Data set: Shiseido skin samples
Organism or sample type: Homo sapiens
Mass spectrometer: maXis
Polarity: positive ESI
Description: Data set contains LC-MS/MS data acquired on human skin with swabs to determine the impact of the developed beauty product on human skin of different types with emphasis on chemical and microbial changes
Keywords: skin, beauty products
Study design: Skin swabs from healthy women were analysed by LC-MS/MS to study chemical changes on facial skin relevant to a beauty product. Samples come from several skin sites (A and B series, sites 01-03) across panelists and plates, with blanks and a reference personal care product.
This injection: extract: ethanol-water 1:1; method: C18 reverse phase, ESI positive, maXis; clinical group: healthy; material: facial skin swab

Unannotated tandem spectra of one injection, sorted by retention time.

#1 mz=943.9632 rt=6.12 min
157.0798	534
283.2620	534
293.1095	824
331.2210	513
439.2092	513
443.2044	952
444.2306	999
449.1581	743
465.2682	554
649.6282	574
683.3943	702
732.2428	574
788.1305	885
827.0947	641

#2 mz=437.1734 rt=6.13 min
225.1517	154
243.1588	192
261.1733	259
277.0056	175
287.1884	185
331.1834	148
331.2157	331
365.1396	251
375.2361	587
383.1491	237
401.1752	270
419.1752	999
421.1719	144
421.2135	143

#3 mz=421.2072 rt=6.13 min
330.7944	45
341.2668	999
342.2679	112
401.1631	60
419.1755	241

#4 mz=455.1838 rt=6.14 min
224.9149	206
260.9069	159
261.1753	361
305.1945	202
313.2061	202
316.2098	155
321.3828	200
354.7755	213
358.2221	239
373.2085	216
375.2360	486
385.0184	166
437.1893	999
438.1841	337

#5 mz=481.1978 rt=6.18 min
225.1525	199
241.1480	242
243.1596	706
261.1733	279
269.1819	217
279.1790	167
287.1906	310
331.2110	419
357.2318	254
375.2419	511
401.2541	999
402.2646	308
419.2653	666
420.2644	241

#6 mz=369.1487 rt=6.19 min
99.1106	373
127.1462	386
136.9209	806
154.9324	543
171.0133	434
172.9400	999
184.9461	504
190.9516	789
208.9610	727
210.9741	447
223.0620	373
283.3177	491
350.8628	469
351.1594	530

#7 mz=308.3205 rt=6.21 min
182.0898	999
218.8655	592
239.2904	355
269.9139	629
271.9268	414
272.8232	333
272.8826	659
299.8940	607

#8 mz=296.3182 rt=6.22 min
97.0977	277
141.1294	491
236.8571	526
270.0354	370
277.2104	271
277.9370	508
278.2234	999
279.2294	375
279.2634	456

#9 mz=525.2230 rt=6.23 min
225.1501	204
233.0644	335
243.1627	179
269.1722	107
305.2018	198
313.2045	140
331.2165	288
357.2297	302
375.2402	219
375.8588	104
401.2616	337
419.2654	131
445.2834	999
446.2962	267

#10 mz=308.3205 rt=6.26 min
134.1034	850
198.9005	644
207.1135	891
241.9522	157
247.1118	520
248.9286	198
271.1423	999
279.0564	693
297.0646	652
298.1424	668

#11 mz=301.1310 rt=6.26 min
184.1780	999
184.9349	934
208.1364	645
224.9229	698
247.0782	838
262.2166	355
276.8832	816

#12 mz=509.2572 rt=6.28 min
133.0831	62
189.0892	61
211.1663	90
227.2014	305
274.8876	63
283.1721	55
339.1252	63
429.3174	999
430.3235	238
431.3044	73
496.2697	76
498.5163	84
507.3245	85
507.5095	127

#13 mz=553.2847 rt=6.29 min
227.1988	259
473.3467	999
474.3478	424
475.3476	55
486.0043	48
551.3278	60

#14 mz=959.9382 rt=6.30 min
350.8643	820
408.1885	607
425.7099	651
510.2726	928
577.2997	616
587.7701	857
614.2896	607
617.3688	607
646.4316	616
675.4837	669
678.3857	999
795.7067	580
894.4507	616
958.0267	598

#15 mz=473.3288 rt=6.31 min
103.0767	617
150.0257	585
165.0897	827
171.1208	663
260.9100	866
272.8919	570
302.9971	702
327.6575	999
362.1952	640
401.1656	546
414.8605	656
419.8250	897
437.1299	570
467.4925	742

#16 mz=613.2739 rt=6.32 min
207.0517	207
233.0713	744
251.0790	559
277.0937	198
311.2164	477
313.2105	211
331.2161	274
376.2415	247
448.3021	175
489.3030	386
490.3131	248
498.7856	178
533.3356	999
534.3419	514

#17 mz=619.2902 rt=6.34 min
133.0843	126
146.0858	128
149.1315	169
155.1007	120
265.0985	124
268.9418	123
419.2631	111
455.3305	130
495.3211	143
499.3560	999
500.3623	275
515.3598	220
525.9710	114
539.4177	213

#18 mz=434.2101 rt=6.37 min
247.0885	188
274.0374	172
296.0262	169
324.1364	258
355.6725	194
359.2723	161
387.2122	203
412.8629	203
414.8315	161
416.2111	918
416.2924	217
417.2158	999
418.2094	242
418.2405	210

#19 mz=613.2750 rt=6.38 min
191.1062	783
201.1266	685
221.1485	699
277.1021	601
295.1841	699
315.1560	999
357.2289	692
367.8052	664
393.8354	915
402.2073	622
445.2737	608
455.3047	629
527.7491	629
533.3400	622

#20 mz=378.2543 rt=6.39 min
125.0932	62
139.9900	84
140.0378	999
141.0469	49
169.0926	51
183.0892	74
189.0415	92
214.9283	76
281.8889	83
282.9210	63
336.7216	79
357.1631	54
375.8896	74
376.2524	62

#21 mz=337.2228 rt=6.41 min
122.0855	965
261.1035	469
263.0799	930
277.2102	658
278.9597	786
299.9068	999
310.8745	453
318.1306	529
319.2790	359
327.6619	683
332.2144	555
335.2535	341
335.3573	802

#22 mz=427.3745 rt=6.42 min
309.2787	54
324.3243	999
325.3283	262

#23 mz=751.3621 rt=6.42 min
277.8676	226
287.1898	207
547.9753	311
550.7653	207
558.7719	239
627.2493	243
631.4391	999
632.4351	243
651.4540	275
671.4947	241
705.2232	268
708.3885	215
741.8347	215
744.4034	217

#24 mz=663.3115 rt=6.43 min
184.0694	848
187.0911	806
304.9460	717
316.2224	744
363.2007	668
381.3563	751
478.4850	793
492.7743	675
505.3439	675
531.2553	724
565.0792	662
583.4470	951
661.4068	999
661.4453	765

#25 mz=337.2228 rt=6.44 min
139.0340	947
142.9317	263
179.0663	957
199.0619	831
203.1062	673
217.0775	883
225.1496	704
248.1458	158
252.8665	999
256.8817	863
277.2839	610
291.2085	579
294.8612	568
327.1271	968

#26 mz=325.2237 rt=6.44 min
93.0373	231
233.8954	730
251.1024	564
267.0109	858
267.2700	896
283.2559	423
293.0366	743
298.0542	858
309.0007	999

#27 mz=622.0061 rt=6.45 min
143.1220	525
177.1109	474
215.0024	609
227.1968	664
246.0589	479
331.9572	581
373.9588	534
389.8442	442
392.1559	428
442.8294	493
540.0073	999
592.9003	428
619.4311	832
620.4381	497

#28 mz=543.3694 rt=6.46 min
89.0610	166
117.0936	173
360.2583	199
377.8856	178
388.8060	174
428.8298	162
441.0763	218
461.2638	160
462.2243	180
498.5226	173
507.4914	230
521.1871	160
541.7819	160
543.3762	999

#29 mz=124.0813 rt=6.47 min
98.0616	999
107.0590	765

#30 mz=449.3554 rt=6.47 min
139.0472	678
183.0782	651
324.3191	651
338.8325	758
346.3077	678
349.8012	767
355.2986	687
360.3594	642
393.8515	740
398.6800	812
403.1484	937
418.7423	999
431.1366	731
447.3323	669
